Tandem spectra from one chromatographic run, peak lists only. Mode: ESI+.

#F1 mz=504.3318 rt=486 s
136.937, 16; 165.090, 15; 208.813, 14; 228.038, 15; 228.238, 18; 260.980, 14; 296.284, 14; 298.315, 14; 309.164, 14; 373.186, 14; 392.205, 28; 395.266, 14; 444.308, 44; 445.313, 41; 452.214, 14; 459.399, 14; 501.389, 15; 504.327, 100

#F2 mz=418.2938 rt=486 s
144.104, 44; 147.116, 61; 150.093, 44; 169.101, 42; 180.050, 38; 184.072, 100; 193.047, 43; 194.063, 48; 205.986, 49; 265.249, 41; 287.126, 44; 289.961, 42; 304.680, 46; 313.019, 35; 313.199, 77; 324.883, 49; 342.882, 38; 362.223, 37

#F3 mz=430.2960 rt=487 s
109.097, 36; 116.985, 38; 119.089, 37; 121.066, 34; 137.054, 35; 192.183, 31; 195.136, 32; 197.134, 35; 223.148, 31; 225.164, 35; 285.182, 45; 299.715, 35; 367.201, 38; 376.139, 35; 427.468, 37; 428.336, 32; 428.476, 36; 430.295, 100

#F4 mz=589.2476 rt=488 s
113.058, 13; 119.083, 12; 121.105, 11; 234.192, 11; 235.087, 12; 280.154, 13; 295.191, 14; 313.209, 16; 320.182, 11; 331.211, 27; 335.224, 12; 341.178, 20; 422.785, 13; 448.824, 11; 462.345, 11; 528.327, 14; 530.221, 14; 589.244, 100

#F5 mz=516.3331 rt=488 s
128.953, 24; 147.879, 28; 202.124, 47; 248.127, 100; 248.158, 25; 249.130, 28; 255.102, 24; 266.136, 41; 275.166, 26; 284.296, 62; 344.174, 38; 400.257, 37; 404.198, 48; 451.314, 24; 456.307, 60; 465.232, 29; 514.472, 33; 516.327, 44

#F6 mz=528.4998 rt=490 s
156.179, 15; 179.070, 17; 184.067, 18; 207.060, 20; 225.076, 22; 246.244, 15; 261.144, 16; 272.255, 91; 273.261, 27; 279.148, 15; 283.261, 67; 284.270, 19; 285.270, 15; 341.178, 23; 402.279, 16; 466.459, 29; 517.336, 15; 528.496, 100

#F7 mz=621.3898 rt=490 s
107.088, 14; 133.990, 14; 159.062, 16; 175.144, 13; 185.076, 16; 236.171, 13; 239.090, 16; 254.102, 26; 318.246, 16; 321.203, 13; 339.220, 15; 411.049, 13; 415.772, 15; 419.226, 22; 454.289, 14; 463.270, 13; 563.346, 20; 621.393, 100

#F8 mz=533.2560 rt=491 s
139.031, 7; 184.073, 9; 274.256, 7; 278.713, 7; 341.178, 11; 351.048, 7; 402.781, 10; 464.355, 7; 477.218, 12; 505.266, 9; 506.257, 8; 513.222, 9; 515.242, 81; 516.248, 41; 517.253, 15; 519.235, 8; 530.512, 11; 533.252, 100

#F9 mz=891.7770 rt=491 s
124.036, 15; 126.058, 19; 136.070, 18; 220.166, 16; 221.170, 45; 222.092, 18; 250.175, 25; 283.016, 16; 407.166, 25; 440.441, 18; 485.278, 20; 506.457, 100; 507.455, 46; 516.341, 21; 548.523, 18; 628.535, 31; 690.435, 16; 756.520, 17

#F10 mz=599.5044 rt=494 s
101.068, 28; 119.085, 38; 145.062, 34; 169.098, 34; 223.154, 30; 274.142, 59; 292.155, 71; 319.272, 41; 337.281, 60; 338.267, 100; 339.268, 31; 343.198, 34; 355.289, 42; 361.004, 34; 388.263, 38; 426.281, 30; 482.334, 34; 542.344, 78

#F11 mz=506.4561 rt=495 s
102.089, 5; 134.112, 5; 137.131, 5; 153.135, 5; 181.112, 5; 200.200, 37; 201.209, 7; 228.232, 100; 229.235, 19; 237.109, 7; 320.147, 5; 333.824, 5; 359.162, 5; 367.369, 5; 391.200, 5; 395.205, 5; 425.821, 5; 506.455, 24

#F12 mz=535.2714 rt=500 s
139.075, 46; 143.101, 42; 143.873, 51; 157.106, 49; 166.060, 52; 193.044, 45; 193.080, 52; 195.070, 69; 204.137, 48; 213.068, 100; 235.102, 84; 254.134, 46; 268.289, 44; 335.188, 62; 423.199, 50; 465.349, 50; 481.278, 52; 489.043, 43

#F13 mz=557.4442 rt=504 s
198.079, 3; 208.141, 3; 245.163, 4; 377.220, 3; 378.202, 3; 378.288, 100; 378.789, 51; 379.291, 12; 379.789, 5; 380.285, 6; 380.779, 5; 381.233, 5; 381.357, 3; 381.732, 3; 399.303, 3; 415.260, 4; 554.515, 4; 555.511, 4

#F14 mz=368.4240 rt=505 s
91.895, 10; 99.063, 10; 130.160, 10; 184.073, 18; 194.204, 9; 211.026, 7; 230.083, 7; 239.176, 8; 246.160, 8; 257.110, 10; 301.204, 9; 303.071, 9; 311.193, 6; 324.324, 10; 341.228, 8; 343.266, 7; 366.331, 12; 368.424, 100

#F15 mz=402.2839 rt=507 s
121.108, 54; 145.101, 44; 159.077, 44; 161.138, 48; 180.953, 100; 240.026, 70; 261.153, 58; 327.192, 47; 329.250, 45; 329.759, 62; 336.219, 51; 341.175, 58; 342.188, 49; 345.066, 45; 356.235, 51; 357.156, 60; 393.270, 45; 400.209, 52

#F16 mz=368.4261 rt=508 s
95.081, 6; 158.107, 5; 159.112, 10; 161.092, 5; 184.076, 7; 188.905, 8; 195.075, 8; 203.039, 8; 211.060, 10; 238.116, 8; 250.935, 9; 267.114, 7; 273.109, 12; 275.874, 5; 302.898, 5; 321.201, 8; 362.138, 8; 368.423, 100

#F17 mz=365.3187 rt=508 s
95.087, 39; 124.136, 39; 142.075, 32; 144.097, 36; 157.064, 32; 157.099, 100; 159.029, 29; 159.119, 34; 173.131, 30; 184.030, 33; 197.133, 32; 197.153, 37; 199.149, 32; 208.916, 29; 300.883, 32; 321.183, 40; 347.249, 40; 348.845, 33

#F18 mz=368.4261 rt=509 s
121.860, 13; 157.099, 16; 159.119, 17; 161.092, 11; 163.075, 15; 170.078, 11; 176.865, 13; 269.219, 14; 302.874, 12; 305.003, 11; 306.087, 15; 311.824, 11; 316.789, 12; 335.181, 11; 337.249, 15; 341.238, 13; 366.322, 21; 368.423, 100

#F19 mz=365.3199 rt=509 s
95.081, 27; 119.081, 24; 123.125, 27; 144.095, 29; 149.031, 30; 151.153, 30; 157.102, 100; 158.108, 25; 159.120, 32; 161.135, 31; 186.803, 35; 198.140, 26; 225.179, 34; 226.947, 27; 253.197, 32; 290.107, 32; 319.190, 25; 365.325, 44

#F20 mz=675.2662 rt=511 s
107.090, 27; 135.112, 23; 142.084, 23; 149.133, 39; 171.119, 27; 184.075, 94; 205.113, 24; 224.243, 26; 276.291, 27; 293.280, 22; 311.264, 36; 328.334, 23; 366.318, 22; 410.150, 26; 482.463, 22; 609.224, 24; 673.477, 24; 675.265, 100

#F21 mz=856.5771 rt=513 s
147.015, 20; 154.092, 20; 184.070, 100; 235.997, 22; 244.991, 62; 251.178, 21; 254.121, 22; 262.045, 29; 326.218, 22; 348.890, 23; 384.206, 27; 398.262, 25; 457.321, 26; 618.558, 21; 722.501, 25; 727.471, 24; 787.583, 76; 788.591, 29

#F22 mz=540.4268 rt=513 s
97.066, 12; 181.160, 11; 204.134, 11; 208.072, 12; 256.259, 20; 277.274, 14; 283.234, 14; 295.313, 13; 341.168, 14; 377.239, 12; 397.187, 13; 404.495, 18; 404.782, 11; 423.006, 15; 455.294, 15; 475.338, 11; 498.492, 14; 540.427, 100

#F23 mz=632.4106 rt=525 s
90.976, 32; 93.069, 32; 123.010, 31; 169.049, 41; 226.947, 77; 266.134, 75; 284.292, 32; 285.159, 48; 304.228, 34; 334.314, 53; 562.511, 31; 562.832, 31; 572.413, 41; 591.335, 32; 598.403, 45; 599.406, 49; 630.394, 69; 632.411, 100

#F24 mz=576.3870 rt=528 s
124.076, 24; 189.124, 23; 197.220, 21; 202.127, 28; 267.206, 21; 280.009, 22; 305.176, 19; 410.279, 22; 463.342, 21; 468.257, 25; 531.703, 20; 533.438, 22; 544.288, 23; 573.486, 20; 573.530, 31; 573.576, 22; 574.532, 22; 576.380, 100

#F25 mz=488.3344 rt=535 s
123.037, 19; 140.953, 15; 231.097, 15; 237.208, 20; 281.175, 22; 329.145, 24; 346.734, 24; 346.853, 26; 350.150, 18; 352.420, 19; 353.280, 14; 373.321, 14; 387.276, 19; 389.340, 32; 449.322, 15; 464.846, 17; 471.327, 15; 488.328, 100

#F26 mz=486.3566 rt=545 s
121.099, 10; 159.901, 12; 159.923, 9; 179.147, 15; 193.122, 8; 228.226, 10; 230.249, 10; 262.105, 25; 283.261, 8; 311.291, 8; 331.209, 9; 374.021, 12; 374.229, 74; 375.229, 18; 379.205, 9; 391.429, 8; 483.350, 10; 486.357, 100

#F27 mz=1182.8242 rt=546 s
251.131, 7; 294.941, 7; 540.532, 15; 541.537, 22; 542.542, 11; 562.394, 11; 562.516, 100; 563.520, 51; 564.525, 16; 565.520, 9; 624.643, 7; 643.288, 7; 644.294, 10; 645.323, 7; 648.395, 7; 753.569, 7; 788.561, 8; 874.483, 8

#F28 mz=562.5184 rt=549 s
129.055, 5; 158.962, 6; 173.147, 5; 195.095, 5; 197.098, 5; 218.208, 5; 226.959, 10; 236.196, 7; 241.971, 6; 255.716, 6; 256.263, 100; 257.238, 5; 257.263, 26; 266.134, 5; 284.294, 57; 285.300, 8; 484.703, 5; 562.517, 82

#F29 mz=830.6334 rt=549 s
88.050, 8; 104.106, 8; 115.057, 9; 147.114, 8; 184.073, 100; 226.960, 8; 244.993, 13; 430.922, 11; 545.352, 8; 713.516, 8; 760.545, 9; 768.495, 8; 770.518, 8; 812.632, 9; 813.543, 8; 827.581, 8; 828.558, 9; 830.632, 59

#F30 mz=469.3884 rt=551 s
132.986, 4; 172.117, 5; 189.020, 4; 209.083, 4; 300.176, 4; 327.272, 5; 328.266, 4; 335.214, 4; 356.360, 6; 373.967, 4; 380.938, 5; 390.288, 4; 412.013, 4; 415.201, 4; 438.490, 7; 461.820, 5; 467.729, 4; 469.386, 100

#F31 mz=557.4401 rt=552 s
110.100, 10; 147.111, 10; 171.140, 9; 175.152, 14; 197.081, 9; 223.053, 12; 223.089, 9; 226.947, 9; 249.105, 11; 256.268, 38; 298.315, 13; 300.290, 9; 306.112, 13; 311.291, 9; 450.821, 11; 491.332, 11; 547.359, 9; 557.437, 100

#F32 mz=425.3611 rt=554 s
90.980, 12; 156.917, 10; 163.012, 10; 167.049, 9; 184.060, 10; 184.079, 11; 187.879, 8; 189.015, 9; 226.174, 8; 254.902, 9; 283.981, 7; 295.871, 7; 320.873, 9; 325.762, 9; 332.191, 7; 345.954, 7; 350.299, 9; 425.356, 100

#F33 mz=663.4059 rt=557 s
129.990, 22; 151.067, 15; 184.073, 23; 226.948, 22; 242.934, 15; 279.112, 17; 332.271, 18; 348.333, 17; 458.845, 18; 593.391, 23; 593.447, 15; 600.503, 21; 603.376, 46; 628.905, 19; 660.446, 33; 660.571, 18; 661.450, 29; 663.403, 100

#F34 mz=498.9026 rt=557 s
95.085, 23; 107.045, 19; 158.961, 100; 159.961, 14; 173.129, 23; 183.047, 17; 212.238, 16; 226.949, 79; 239.155, 21; 241.282, 22; 250.882, 15; 335.174, 15; 348.266, 19; 391.850, 13; 442.292, 15; 465.469, 13; 466.138, 21; 478.092, 14

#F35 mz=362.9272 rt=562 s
111.121, 33; 123.057, 27; 123.077, 23; 158.961, 100; 182.103, 22; 184.079, 22; 203.107, 29; 236.132, 22; 252.185, 20; 275.158, 22; 285.172, 22; 304.173, 26; 317.190, 26; 317.214, 23; 322.150, 26; 360.226, 24; 361.208, 44; 361.269, 22

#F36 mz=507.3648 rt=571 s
158.962, 23; 226.255, 29; 258.291, 26; 268.306, 24; 281.102, 29; 283.258, 34; 286.309, 27; 323.201, 24; 375.335, 33; 419.272, 37; 441.313, 28; 445.331, 28; 448.312, 24; 450.297, 25; 470.422, 24; 492.870, 29; 505.343, 34; 507.367, 100

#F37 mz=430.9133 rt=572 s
158.165, 79; 158.962, 73; 199.094, 67; 226.956, 93; 227.958, 73; 229.143, 76; 260.130, 73; 294.228, 70; 309.305, 82; 311.253, 67; 311.294, 100; 311.333, 61; 317.140, 61; 323.076, 69; 345.163, 69; 352.275, 79; 356.150, 69; 429.309, 70

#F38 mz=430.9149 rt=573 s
90.971, 30; 123.022, 40; 125.011, 33; 137.037, 29; 158.964, 100; 159.969, 37; 174.852, 33; 226.869, 30; 226.953, 36; 271.138, 27; 300.876, 39; 309.255, 34; 311.294, 33; 341.168, 25; 345.162, 28; 369.236, 28; 373.271, 26; 429.330, 25

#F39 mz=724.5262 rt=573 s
93.069, 30; 164.010, 41; 184.072, 100; 185.073, 41; 197.134, 28; 225.075, 27; 364.270, 43; 548.506, 40; 585.524, 98; 585.734, 27; 586.511, 39; 596.761, 27; 663.437, 28; 681.482, 64; 683.245, 31; 721.504, 39; 722.509, 41; 724.521, 33

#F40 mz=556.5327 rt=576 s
91.983, 5; 102.097, 6; 158.965, 5; 162.073, 5; 240.158, 5; 244.264, 5; 256.263, 6; 270.280, 20; 283.262, 50; 284.292, 16; 297.277, 10; 298.299, 6; 311.199, 6; 311.294, 100; 312.298, 20; 313.304, 6; 554.550, 44; 556.537, 16

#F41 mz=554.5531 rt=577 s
102.094, 5; 270.279, 12; 271.283, 6; 283.262, 29; 284.272, 9; 284.294, 23; 297.277, 6; 298.282, 7; 298.305, 6; 300.283, 7; 311.293, 100; 311.338, 6; 312.299, 15; 325.308, 5; 508.493, 6; 524.362, 5; 551.635, 6; 554.547, 55

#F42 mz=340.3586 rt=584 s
123.965, 7; 125.093, 13; 135.010, 12; 201.224, 10; 238.141, 13; 256.811, 8; 295.197, 9; 299.302, 14; 311.007, 18; 323.369, 10; 340.354, 100

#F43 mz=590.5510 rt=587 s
153.066, 15; 180.011, 17; 192.203, 14; 193.191, 14; 204.143, 15; 256.261, 24; 276.265, 20; 282.254, 17; 283.260, 63; 284.294, 97; 285.296, 13; 309.325, 15; 312.328, 81; 336.324, 17; 337.328, 14; 338.338, 32; 375.323, 15; 590.551, 100

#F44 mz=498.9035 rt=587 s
109.061, 11; 158.963, 100; 181.053, 10; 183.103, 13; 186.103, 11; 226.094, 11; 226.952, 27; 257.130, 9; 291.240, 9; 311.175, 12; 322.858, 11; 329.286, 9; 365.139, 11; 389.354, 9; 435.202, 9; 453.341, 9; 483.417, 9; 489.176, 9

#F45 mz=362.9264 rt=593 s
111.001, 23; 158.964, 100; 193.078, 27; 205.079, 27; 226.180, 25; 226.201, 16; 226.946, 96; 228.950, 24; 235.127, 23; 257.229, 30; 269.823, 20; 275.192, 23; 298.284, 34; 302.355, 25; 360.215, 18; 360.366, 32; 361.231, 23; 361.262, 30

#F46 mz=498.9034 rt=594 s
110.108, 18; 145.082, 25; 151.077, 20; 158.964, 100; 184.076, 18; 226.952, 41; 252.877, 21; 258.874, 20; 295.091, 18; 322.863, 18; 337.307, 19; 364.174, 19; 381.785, 22; 385.232, 20; 387.366, 27; 443.188, 20; 467.341, 20; 496.802, 27

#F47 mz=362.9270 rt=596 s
90.974, 30; 125.011, 35; 158.962, 100; 165.088, 25; 167.113, 28; 184.076, 40; 226.949, 92; 227.021, 28; 229.766, 40; 257.215, 30; 263.173, 28; 273.195, 34; 275.164, 24; 316.909, 32; 345.206, 31; 361.150, 30; 361.239, 34; 361.259, 32

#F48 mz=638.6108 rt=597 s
159.109, 12; 200.947, 12; 226.951, 31; 262.174, 13; 283.262, 16; 312.329, 13; 338.342, 23; 356.348, 19; 382.362, 30; 383.376, 16; 434.886, 12; 468.072, 14; 609.337, 13; 635.445, 37; 636.453, 37; 636.564, 16; 636.601, 13; 638.604, 100

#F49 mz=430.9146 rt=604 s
90.976, 20; 149.094, 26; 158.962, 100; 165.091, 63; 174.939, 21; 175.068, 31; 177.082, 24; 190.066, 27; 213.016, 24; 226.951, 50; 247.159, 26; 251.090, 26; 263.157, 25; 278.899, 20; 311.287, 21; 344.852, 20; 372.181, 23; 429.329, 23

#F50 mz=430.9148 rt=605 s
90.974, 17; 158.964, 100; 159.968, 17; 165.088, 27; 166.096, 21; 177.087, 17; 179.107, 22; 184.884, 16; 226.951, 43; 361.295, 18; 370.376, 17; 375.249, 22; 387.378, 19; 403.191, 16; 429.246, 18; 429.273, 26; 429.313, 19; 429.349, 21

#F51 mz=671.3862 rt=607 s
137.096, 46; 160.122, 48; 163.113, 49; 164.011, 48; 174.133, 51; 181.050, 48; 212.766, 44; 244.929, 48; 253.070, 100; 267.242, 46; 282.284, 50; 311.303, 44; 362.929, 50; 498.906, 45; 605.411, 62; 669.380, 46; 669.475, 66; 669.667, 56

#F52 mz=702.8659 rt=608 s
121.102, 17; 158.961, 23; 161.138, 18; 176.104, 18; 184.077, 26; 226.951, 100; 227.957, 20; 311.257, 31; 325.268, 24; 339.288, 40; 362.924, 38; 388.220, 17; 430.909, 23; 561.527, 17; 563.531, 29; 606.116, 18; 662.246, 18; 700.657, 29

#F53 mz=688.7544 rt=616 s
184.073, 67; 193.780, 44; 217.116, 37; 242.915, 34; 270.974, 30; 311.254, 29; 312.262, 100; 313.277, 40; 325.263, 29; 354.353, 41; 547.511, 52; 548.579, 33; 560.386, 32; 616.516, 32; 667.242, 54; 668.228, 44; 669.749, 33; 685.640, 34

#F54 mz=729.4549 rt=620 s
98.984, 10; 119.085, 27; 135.077, 15; 184.069, 25; 202.997, 10; 251.099, 13; 284.291, 12; 325.271, 11; 388.844, 15; 396.324, 10; 661.464, 100; 662.477, 20; 662.607, 11; 663.081, 11; 663.467, 21; 683.503, 15; 727.525, 16; 727.600, 18

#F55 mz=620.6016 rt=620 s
135.116, 24; 158.970, 24; 166.178, 19; 171.135, 22; 197.131, 18; 226.954, 18; 243.124, 20; 311.294, 27; 311.347, 20; 336.324, 25; 338.331, 22; 340.360, 29; 367.278, 19; 403.283, 21; 505.391, 28; 617.614, 19; 618.611, 21; 620.592, 100

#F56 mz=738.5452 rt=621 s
97.078, 14; 98.983, 14; 139.075, 16; 184.072, 100; 203.178, 31; 251.091, 20; 308.146, 42; 330.280, 17; 361.276, 50; 362.278, 17; 363.283, 20; 378.275, 35; 395.275, 18; 452.320, 17; 575.435, 17; 576.428, 18; 597.521, 15; 702.524, 15

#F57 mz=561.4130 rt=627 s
89.968, 21; 158.964, 20; 221.135, 26; 223.119, 18; 226.946, 17; 237.114, 17; 259.200, 20; 337.161, 34; 405.186, 17; 415.330, 21; 449.288, 62; 450.284, 26; 462.773, 18; 501.462, 19; 508.566, 18; 532.552, 20; 559.493, 41; 561.415, 100

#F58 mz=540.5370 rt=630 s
132.987, 43; 135.003, 19; 144.140, 24; 168.058, 28; 202.994, 23; 203.136, 22; 256.264, 50; 257.270, 46; 283.265, 22; 284.292, 33; 311.292, 97; 311.341, 23; 338.339, 25; 393.202, 21; 420.850, 20; 455.470, 21; 468.026, 23; 540.532, 100

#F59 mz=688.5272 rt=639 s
125.044, 25; 133.096, 28; 166.086, 25; 184.073, 100; 311.257, 78; 312.260, 38; 325.285, 31; 369.335, 24; 419.382, 25; 533.388, 24; 619.524, 84; 620.527, 82; 621.456, 29; 621.531, 56; 622.542, 40; 685.434, 55; 686.434, 31; 686.597, 37

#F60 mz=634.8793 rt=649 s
109.096, 11; 123.079, 9; 158.964, 22; 191.107, 9; 198.945, 10; 212.781, 9; 226.950, 100; 275.267, 8; 283.257, 8; 294.939, 8; 319.190, 9; 338.350, 9; 362.929, 10; 362.995, 8; 499.981, 9; 548.435, 10; 600.284, 8; 633.332, 8

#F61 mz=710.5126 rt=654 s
158.967, 51; 169.052, 53; 217.164, 54; 226.949, 100; 235.112, 71; 279.083, 61; 337.278, 51; 338.902, 56; 362.927, 71; 548.520, 44; 570.500, 45; 571.544, 44; 574.515, 46; 645.545, 68; 646.471, 45; 655.472, 97; 667.456, 66; 668.492, 58

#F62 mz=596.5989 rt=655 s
109.100, 7; 120.985, 7; 226.949, 11; 283.256, 6; 294.938, 11; 311.295, 22; 312.324, 57; 313.332, 16; 315.149, 7; 315.329, 7; 330.335, 6; 338.340, 7; 340.356, 10; 593.301, 9; 593.588, 6; 594.574, 26; 594.829, 7; 596.599, 100

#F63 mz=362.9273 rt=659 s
46.016, 9; 90.978, 8; 102.957, 10; 158.964, 100; 158.992, 11; 161.022, 8; 181.039, 8; 226.956, 24; 227.963, 7; 233.115, 8; 293.137, 6; 317.207, 9; 319.134, 7; 345.214, 10; 361.150, 7; 361.187, 18; 361.241, 14; 361.266, 20

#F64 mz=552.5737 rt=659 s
157.099, 19; 171.117, 22; 184.130, 21; 200.947, 18; 205.216, 19; 208.127, 19; 226.953, 17; 268.299, 100; 269.300, 21; 286.311, 40; 288.318, 24; 294.231, 21; 296.346, 19; 311.294, 46; 365.230, 21; 479.345, 19; 550.629, 49; 552.571, 19

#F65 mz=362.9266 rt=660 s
90.975, 9; 132.102, 33; 158.964, 100; 159.966, 26; 180.986, 24; 226.957, 19; 276.993, 25; 293.137, 27; 307.154, 22; 324.776, 33; 361.223, 28; 361.284, 21

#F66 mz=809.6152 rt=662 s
120.066, 44; 140.963, 54; 158.969, 56; 184.075, 67; 194.083, 39; 210.094, 51; 225.741, 56; 226.949, 100; 235.088, 43; 241.199, 43; 242.201, 47; 242.929, 58; 256.260, 41; 277.225, 50; 370.374, 50; 610.572, 45; 631.523, 55; 807.660, 41

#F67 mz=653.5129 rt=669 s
158.961, 14; 163.111, 10; 226.949, 22; 227.955, 12; 242.918, 11; 243.940, 12; 266.251, 11; 294.938, 10; 311.003, 15; 311.933, 10; 318.175, 12; 325.066, 12; 438.798, 12; 588.476, 10; 593.524, 10; 611.520, 10; 651.500, 13; 653.511, 100

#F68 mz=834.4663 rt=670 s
122.905, 15; 173.079, 28; 226.951, 46; 293.184, 14; 362.925, 61; 430.910, 96; 431.919, 14; 498.901, 42; 634.892, 16; 682.650, 14; 739.862, 13; 766.475, 100; 767.483, 42; 769.471, 14; 769.564, 18; 774.537, 14; 831.595, 46; 832.595, 53

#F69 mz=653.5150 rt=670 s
159.187, 25; 175.945, 25; 195.128, 28; 226.949, 42; 241.205, 24; 242.931, 22; 286.248, 22; 326.323, 28; 362.930, 22; 516.183, 30; 522.370, 27; 576.586, 26; 597.500, 25; 650.448, 22; 651.303, 25; 651.492, 44; 651.992, 49; 653.513, 100

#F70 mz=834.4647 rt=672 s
173.080, 50; 174.081, 16; 175.123, 29; 226.948, 25; 266.196, 21; 267.203, 18; 362.923, 44; 372.112, 16; 430.913, 100; 498.902, 21; 566.887, 23; 604.491, 16; 649.730, 16; 685.419, 23; 765.343, 20; 766.471, 96; 767.473, 19; 831.597, 19

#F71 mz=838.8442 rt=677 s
175.121, 18; 184.070, 30; 219.874, 17; 226.951, 100; 362.924, 91; 362.970, 14; 364.922, 15; 365.204, 14; 430.911, 100; 498.900, 41; 505.234, 15; 591.893, 14; 702.835, 14; 766.482, 15; 767.479, 36; 770.866, 21; 772.529, 15; 836.593, 15

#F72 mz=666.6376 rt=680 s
90.988, 39; 158.962, 40; 226.949, 90; 283.259, 59; 292.164, 37; 312.165, 36; 313.323, 37; 362.925, 53; 382.368, 73; 430.916, 36; 474.871, 34; 524.878, 38; 552.343, 64; 613.578, 35; 663.596, 100; 663.634, 46; 664.573, 37; 666.640, 85

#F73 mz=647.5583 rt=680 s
106.965, 24; 107.967, 29; 123.042, 24; 123.114, 29; 158.962, 41; 246.891, 27; 311.937, 26; 369.339, 27; 375.203, 24; 508.467, 28; 515.073, 26; 529.468, 32; 577.379, 26; 620.034, 24; 644.583, 24; 645.538, 80; 645.586, 37; 647.558, 100

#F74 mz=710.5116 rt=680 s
120.966, 44; 135.001, 45; 149.089, 46; 164.010, 100; 226.959, 86; 242.929, 84; 294.934, 46; 337.271, 51; 362.283, 47; 531.458, 45; 551.439, 47; 607.384, 49; 645.545, 46; 655.455, 62; 656.467, 46; 667.457, 63; 670.477, 82; 708.457, 65

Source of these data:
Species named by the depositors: Bryozoan and Tunicates
Instrument: maXis
Study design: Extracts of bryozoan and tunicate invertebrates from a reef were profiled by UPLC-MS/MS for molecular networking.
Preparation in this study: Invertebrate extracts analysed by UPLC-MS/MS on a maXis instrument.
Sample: material: invertebrate extract (bryozoan or tunicate); method: UPLC-MS/MS, maXis
Dataset: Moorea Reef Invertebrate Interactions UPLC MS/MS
